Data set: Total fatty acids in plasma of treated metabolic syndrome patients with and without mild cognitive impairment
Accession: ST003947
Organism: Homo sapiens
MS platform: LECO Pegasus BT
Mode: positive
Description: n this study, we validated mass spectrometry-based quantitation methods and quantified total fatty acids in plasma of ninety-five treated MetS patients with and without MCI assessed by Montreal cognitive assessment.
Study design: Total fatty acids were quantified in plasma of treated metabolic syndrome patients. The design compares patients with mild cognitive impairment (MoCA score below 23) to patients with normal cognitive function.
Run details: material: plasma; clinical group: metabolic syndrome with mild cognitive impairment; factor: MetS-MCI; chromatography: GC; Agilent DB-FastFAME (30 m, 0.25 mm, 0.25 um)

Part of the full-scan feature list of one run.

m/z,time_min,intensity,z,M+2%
67.054,13.66,3.5e4,-,-
79.054,18.93,1.2e4,-,-
74.017,20.13,1.0e2,-,-
55.054,20.49,2.1e2,-,-
